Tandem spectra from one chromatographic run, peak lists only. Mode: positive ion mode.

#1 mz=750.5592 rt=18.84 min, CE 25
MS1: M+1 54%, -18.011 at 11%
> 88.1127 / 999
> 135.0410 / 30
> 168.0307 / 27
> 267.0449 / 33
> 369.8051 / 32

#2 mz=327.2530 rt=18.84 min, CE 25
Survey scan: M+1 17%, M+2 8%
> 80.9485 / 226
> 81.0706 / 310
> 83.0864 / 252
> 89.0604 / 531
> 95.0862 / 325
> 97.1016 / 284
> 107.1090 / 196
> 109.1017 / 288
> 127.1121 / 868
> 135.1174 / 265
> 152.0528 / 167
> 175.1488 / 185
> 217.1950 / 181
> 327.2526 / 999

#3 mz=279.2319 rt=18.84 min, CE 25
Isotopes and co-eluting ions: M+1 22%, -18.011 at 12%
> 79.0551 / 188
> 80.9485 / 237
> 81.0707 / 416
> 95.0861 / 405
> 97.0653 / 147
> 99.0812 / 158
> 107.0858 / 208
> 109.1017 / 288
> 121.1016 / 360
> 123.1174 / 171
> 133.1019 / 148
> 135.1167 / 183
> 137.1325 / 129
> 141.1279 / 174
> 149.0235 / 448
> 243.2100 / 168
> 261.2224 / 400
> 279.2309 / 999

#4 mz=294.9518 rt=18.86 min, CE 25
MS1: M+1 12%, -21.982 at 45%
> 86.9965 / 236
> 98.0986 / 211
> 212.8733 / 222
> 277.2163 / 360
> 294.9518 / 999

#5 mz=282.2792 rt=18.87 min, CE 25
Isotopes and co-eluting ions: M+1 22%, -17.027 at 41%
> 80.9484 / 382
> 81.0708 / 122
> 83.0860 / 135
> 95.0859 / 128
> 97.1016 / 225
> 107.0865 / 130
> 109.1018 / 176
> 200.7757 / 142
> 204.7922 / 129
> 241.9867 / 153
> 246.3111 / 120
> 247.2404 / 176
> 265.2513 / 187
> 282.2787 / 999

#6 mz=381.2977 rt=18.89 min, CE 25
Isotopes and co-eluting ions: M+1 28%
> 113.8907 / 157
> 145.1782 / 144
> 327.8683 / 162
> 381.2977 / 999

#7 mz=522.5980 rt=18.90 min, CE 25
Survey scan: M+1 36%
> 98.8613 / 31
> 99.9205 / 27
> 184.0742 / 30
> 185.7820 / 35
> 189.9306 / 36
> 522.5979 / 999

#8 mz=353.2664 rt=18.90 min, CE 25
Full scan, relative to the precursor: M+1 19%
> 103.1314 / 544
> 143.8110 / 439
> 182.0701 / 452
> 345.8117 / 574
> 353.2670 / 999

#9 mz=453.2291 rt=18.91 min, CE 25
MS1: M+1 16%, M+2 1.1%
> 83.4849 / 12
> 97.4817 / 34
> 102.1283 / 999
> 174.0588 / 13

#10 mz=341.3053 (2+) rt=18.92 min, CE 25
> 95.0863 / 645
> 97.4791 / 475
> 97.4850 / 682
> 112.2849 / 237
> 196.6059 / 286
> 260.5082 / 318
> 326.3958 / 291
> 341.3047 / 999
> 375.6590 / 275

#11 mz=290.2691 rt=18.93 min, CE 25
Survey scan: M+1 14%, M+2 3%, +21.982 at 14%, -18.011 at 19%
> 122.0821 / 54
> 242.2469 / 181
> 290.2671 / 999

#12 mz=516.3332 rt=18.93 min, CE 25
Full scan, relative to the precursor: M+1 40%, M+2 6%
> 84.9621 / 141
> 97.1590 / 146
> 97.4814 / 531
> 102.1284 / 999
> 399.2990 / 170

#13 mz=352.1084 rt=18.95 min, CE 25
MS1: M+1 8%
> 75.9649 / 35
> 101.0432 / 38
> 102.1283 / 999
> 173.9717 / 37

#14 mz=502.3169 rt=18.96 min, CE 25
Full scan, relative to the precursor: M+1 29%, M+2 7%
> 77.8693 / 72
> 88.1126 / 999
> 90.6999 / 88
> 97.4843 / 120
> 114.4485 / 93
> 115.3631 / 87
> 118.4741 / 87
> 138.4769 / 102
> 247.2051 / 92
> 250.4684 / 101

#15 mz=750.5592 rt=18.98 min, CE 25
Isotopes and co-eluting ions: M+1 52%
> 88.1127 / 999
> 89.1289 / 25
> 97.4815 / 101
> 107.4440 / 28
> 109.3937 / 27
> 120.3242 / 26
> 284.4776 / 29
> 395.8274 / 28
> 675.2314 / 39

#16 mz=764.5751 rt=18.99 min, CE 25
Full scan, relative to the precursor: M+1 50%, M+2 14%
> 102.1283 / 999
> 120.0601 / 12
> 204.1169 / 13
> 534.6136 / 11
> 603.1505 / 15

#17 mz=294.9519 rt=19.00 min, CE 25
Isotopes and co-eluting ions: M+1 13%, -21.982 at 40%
> 93.2316 / 240
> 97.4821 / 442
> 277.2144 / 424
> 294.9517 / 999

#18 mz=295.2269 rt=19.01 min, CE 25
> 90.9773 / 644
> 97.1018 / 450
> 277.0727 / 378
> 277.2180 / 833
> 295.2253 / 999

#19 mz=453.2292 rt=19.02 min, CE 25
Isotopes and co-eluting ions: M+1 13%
> 102.1282 / 999
> 203.8227 / 17
> 239.1485 / 14
> 364.4513 / 17

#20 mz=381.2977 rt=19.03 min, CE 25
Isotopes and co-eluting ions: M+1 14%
> 150.1765 / 148
> 321.1837 / 144
> 370.2709 / 149
> 381.2972 / 999

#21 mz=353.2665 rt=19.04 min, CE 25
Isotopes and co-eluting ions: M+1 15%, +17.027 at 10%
> 80.9957 / 511
> 102.1277 / 538
> 103.1317 / 771
> 129.0353 / 435
> 175.8086 / 429
> 222.8488 / 406
> 236.0993 / 436
> 264.0144 / 471
> 324.0746 / 435
> 353.2661 / 999

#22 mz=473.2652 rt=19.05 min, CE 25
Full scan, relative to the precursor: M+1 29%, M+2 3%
> 80.6619 / 928
> 167.3063 / 897
> 198.4330 / 999

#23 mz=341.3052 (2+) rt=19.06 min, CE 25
> 75.9419 / 435
> 86.9851 / 376
> 95.0862 / 705
> 97.1017 / 377
> 97.4837 / 602
> 102.2238 / 377
> 102.8943 / 393
> 120.5176 / 396
> 155.1286 / 363
> 227.7041 / 404
> 227.7274 / 355
> 299.2585 / 972
> 341.3060 / 999

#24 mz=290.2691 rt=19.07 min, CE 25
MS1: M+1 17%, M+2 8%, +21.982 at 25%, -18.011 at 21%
> 122.0811 / 61
> 126.8290 / 36
> 136.0556 / 42
> 139.0531 / 31
> 146.1428 / 41
> 186.8118 / 36
> 214.8579 / 33
> 237.9122 / 34
> 242.2476 / 114
> 290.2674 / 999

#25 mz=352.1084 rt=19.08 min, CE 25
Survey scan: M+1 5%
> 77.2573 / 35
> 89.4626 / 37
> 97.4808 / 68
> 102.1282 / 999
> 111.7019 / 38
> 221.5959 / 32
> 236.5319 / 39
> 240.7843 / 36
> 258.5427 / 34

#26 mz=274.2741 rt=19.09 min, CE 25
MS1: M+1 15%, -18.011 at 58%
> 80.9487 / 21
> 274.2741 / 999

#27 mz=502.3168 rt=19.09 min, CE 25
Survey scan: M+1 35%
> 76.8746 / 82
> 85.9462 / 76
> 88.1127 / 999
> 173.2184 / 87

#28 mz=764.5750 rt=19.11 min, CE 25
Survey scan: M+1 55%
> 102.1283 / 999
> 198.2357 / 11
> 485.5156 / 12

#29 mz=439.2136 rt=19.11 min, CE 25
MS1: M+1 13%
> 88.1128 / 435
> 102.1282 / 999
> 204.1973 / 35
> 346.3078 / 34

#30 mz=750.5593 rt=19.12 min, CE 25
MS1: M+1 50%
> 88.1127 / 999
> 102.1286 / 24
> 159.0212 / 22
> 256.8241 / 22
> 354.8869 / 23
> 484.2896 / 27

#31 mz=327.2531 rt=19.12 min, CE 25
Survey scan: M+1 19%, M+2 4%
> 80.9488 / 193
> 89.0601 / 415
> 95.0860 / 228
> 97.1017 / 209
> 109.1017 / 366
> 109.9034 / 178
> 127.1118 / 648
> 133.0862 / 336
> 187.8769 / 193
> 262.8134 / 168
> 271.2257 / 242
> 327.2523 / 999

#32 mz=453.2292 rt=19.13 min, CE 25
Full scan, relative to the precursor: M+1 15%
> 102.1283 / 999
> 111.0195 / 13
> 295.3442 / 13
> 323.2277 / 13

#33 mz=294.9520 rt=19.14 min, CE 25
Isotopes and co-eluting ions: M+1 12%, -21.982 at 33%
> 162.0072 / 236
> 181.0744 / 190
> 266.8832 / 201
> 277.1856 / 226
> 277.2164 / 330
> 294.9520 / 999

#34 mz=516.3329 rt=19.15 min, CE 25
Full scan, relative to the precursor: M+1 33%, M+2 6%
> 89.3053 / 177
> 97.4832 / 184
> 102.1283 / 999
> 134.7208 / 151
> 183.4332 / 147
> 237.0085 / 166

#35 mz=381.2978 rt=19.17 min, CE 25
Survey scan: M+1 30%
> 85.8698 / 157
> 251.7755 / 186
> 293.7208 / 183
> 318.8567 / 202
> 381.2969 / 999

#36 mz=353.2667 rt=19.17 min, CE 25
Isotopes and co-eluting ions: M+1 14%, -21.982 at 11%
> 102.1282 / 595
> 103.1317 / 956
> 109.1024 / 294
> 123.9121 / 317
> 353.2650 / 999

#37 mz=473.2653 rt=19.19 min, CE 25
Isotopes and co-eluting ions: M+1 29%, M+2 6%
> 78.9683 / 765
> 97.4847 / 962
> 142.4031 / 784
> 214.4036 / 915
> 217.5715 / 999
> 370.7119 / 977

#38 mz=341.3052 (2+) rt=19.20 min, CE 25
> 81.8398 / 374
> 82.9455 / 375
> 83.0863 / 524
> 83.6515 / 360
> 85.1016 / 665
> 86.2062 / 376
> 94.5976 / 423
> 95.0861 / 881
> 97.4797 / 846
> 97.4851 / 535
> 99.7191 / 415
> 106.2500 / 372
> 234.4561 / 410
> 299.2588 / 993
> 332.6909 / 425
> 341.3065 / 999
> 353.7256 / 437
> 494.3132 / 499

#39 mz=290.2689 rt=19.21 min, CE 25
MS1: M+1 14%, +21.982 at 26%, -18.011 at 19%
> 122.0816 / 92
> 242.2472 / 218
> 290.2672 / 999

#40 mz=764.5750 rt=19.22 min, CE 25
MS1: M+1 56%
> 102.1283 / 999
> 214.1398 / 11
> 217.1525 / 11
> 293.7397 / 13
> 361.3900 / 16
> 644.1258 / 13
> 710.8923 / 14

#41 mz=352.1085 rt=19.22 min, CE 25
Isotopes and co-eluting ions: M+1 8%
> 96.9233 / 33
> 102.1283 / 999
> 189.9877 / 33
> 210.0845 / 38

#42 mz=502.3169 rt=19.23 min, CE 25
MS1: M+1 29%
> 88.1127 / 999
> 97.4817 / 133
> 124.4302 / 77
> 152.6942 / 70
> 223.7985 / 67
> 226.0221 / 77

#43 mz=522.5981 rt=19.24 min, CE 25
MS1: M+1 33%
> 133.8518 / 48
> 150.1814 / 35
> 522.5977 / 999

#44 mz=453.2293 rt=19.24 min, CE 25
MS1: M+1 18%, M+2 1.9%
> 79.8389 / 11
> 83.4016 / 14
> 97.4825 / 28
> 102.1283 / 999

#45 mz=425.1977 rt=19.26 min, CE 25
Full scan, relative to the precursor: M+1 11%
> 88.1126 / 999
> 102.1283 / 627
> 231.9159 / 460
> 271.1111 / 438
> 284.7736 / 458

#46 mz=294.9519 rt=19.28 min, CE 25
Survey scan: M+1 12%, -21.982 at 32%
> 95.0864 / 211
> 95.9934 / 154
> 112.1011 / 152
> 137.0591 / 195
> 195.2371 / 173
> 196.8415 / 160
> 241.8834 / 153
> 277.2168 / 207
> 294.9522 / 999

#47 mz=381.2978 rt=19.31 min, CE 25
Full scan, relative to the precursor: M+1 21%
> 215.7538 / 150
> 310.7392 / 143
> 328.8506 / 157
> 346.3030 / 160
> 362.9549 / 168
> 381.2949 / 999

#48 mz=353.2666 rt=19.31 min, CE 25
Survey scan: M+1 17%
> 91.1028 / 317
> 93.9777 / 301
> 103.1314 / 453
> 192.2037 / 339
> 273.8581 / 366
> 353.2631 / 999

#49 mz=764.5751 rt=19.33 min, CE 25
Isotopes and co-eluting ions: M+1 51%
> 102.1283 / 999
> 194.0478 / 14
> 385.0641 / 11
> 438.6628 / 11
> 443.2286 / 11
> 451.6884 / 14
> 476.7629 / 12
> 605.4601 / 10
> 667.6184 / 11
> 688.8785 / 14

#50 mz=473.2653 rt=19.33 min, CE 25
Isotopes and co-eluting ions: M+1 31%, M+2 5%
> 78.9350 / 999
> 156.8839 / 845
> 179.0516 / 948
> 249.9801 / 821
> 261.1349 / 955
> 400.9933 / 970

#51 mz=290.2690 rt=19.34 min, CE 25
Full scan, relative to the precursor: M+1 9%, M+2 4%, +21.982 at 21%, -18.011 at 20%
> 99.9810 / 38
> 122.0812 / 49
> 176.2195 / 35
> 240.1938 / 37
> 242.2479 / 144
> 290.2674 / 999

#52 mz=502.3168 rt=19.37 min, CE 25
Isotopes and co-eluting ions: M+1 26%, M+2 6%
> 75.5772 / 98
> 88.1128 / 999
> 97.4806 / 108
> 115.3937 / 98
> 127.0294 / 97
> 140.9350 / 125
> 169.5908 / 109
> 247.3148 / 101
> 276.4060 / 95

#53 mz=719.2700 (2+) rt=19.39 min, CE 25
> 77.3737 / 19
> 79.9191 / 62
> 97.0029 / 19
> 97.4810 / 30
> 152.2750 / 21
> 168.9148 / 17
> 199.8289 / 20
> 310.3115 / 72
> 372.9802 / 20
> 457.9740 / 74
> 458.4753 / 93
> 522.5986 / 92
> 523.5991 / 48
> 577.6412 / 72
> 578.6425 / 41
> 719.2695 / 999
> 768.4547 / 21
> 973.9417 / 23

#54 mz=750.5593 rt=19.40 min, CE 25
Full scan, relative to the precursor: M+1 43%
> 88.1128 / 999
> 143.8864 / 33
> 205.8249 / 29
> 209.0893 / 33
> 262.1004 / 32
> 423.2452 / 37
> 541.0978 / 34
> 728.2783 / 35

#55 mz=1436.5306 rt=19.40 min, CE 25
> 324.3261 / 614
> 325.3286 / 140
> 520.5803 / 243
> 577.6404 / 988
> 578.6427 / 678
> 605.6373 / 999
> 606.6389 / 718
> 843.8952 / 372
> 844.9062 / 629
> 1300.0265 / 151

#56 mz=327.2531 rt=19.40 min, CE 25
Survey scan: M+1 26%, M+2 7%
> 81.0705 / 367
> 83.0863 / 340
> 89.0603 / 706
> 95.0861 / 413
> 97.1019 / 245
> 109.1015 / 448
> 123.1168 / 220
> 127.1123 / 999
> 150.8202 / 202
> 151.1481 / 208
> 189.2143 / 174
> 327.2517 / 954

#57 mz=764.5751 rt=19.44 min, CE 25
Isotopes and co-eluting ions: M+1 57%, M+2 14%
> 102.1283 / 999
> 342.2740 / 12
> 409.7032 / 13

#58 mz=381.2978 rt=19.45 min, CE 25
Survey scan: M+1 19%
> 75.7522 / 221
> 97.4803 / 517
> 100.7400 / 176
> 113.5329 / 185
> 145.8842 / 172
> 232.1779 / 181
> 381.2987 / 999

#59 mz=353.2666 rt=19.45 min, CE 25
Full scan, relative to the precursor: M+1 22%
> 97.4801 / 999
> 151.6468 / 378
> 165.5490 / 357
> 222.3787 / 385
> 253.2137 / 417
> 353.2687 / 879

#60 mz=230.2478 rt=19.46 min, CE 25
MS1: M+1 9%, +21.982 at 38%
> 112.9480 / 39
> 230.2481 / 999

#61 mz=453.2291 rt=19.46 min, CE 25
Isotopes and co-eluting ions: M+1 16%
> 97.4794 / 17
> 97.4849 / 27
> 102.1283 / 999
> 161.7074 / 14
> 207.0210 / 18
> 212.0780 / 13
> 239.3883 / 13
> 259.3978 / 15

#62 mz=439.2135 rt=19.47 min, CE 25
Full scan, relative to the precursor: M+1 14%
> 88.1127 / 349
> 102.1282 / 999
> 220.7720 / 52

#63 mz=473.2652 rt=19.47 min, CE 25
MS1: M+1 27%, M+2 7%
> 83.0510 / 887
> 172.2243 / 999
> 174.9756 / 987
> 216.2207 / 858

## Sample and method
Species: Homo sapiens
Mass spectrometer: Thermo Q Exactive Orbitrap
Genotype: STBD1 knockdown (shSTBD1)
Medium: DMEM with 10% fetal bovine serum
Method: positive ion mode
Extract: methanol-chloroform lipid extraction
Material: renal cancer cells
Strain: RCC4
Data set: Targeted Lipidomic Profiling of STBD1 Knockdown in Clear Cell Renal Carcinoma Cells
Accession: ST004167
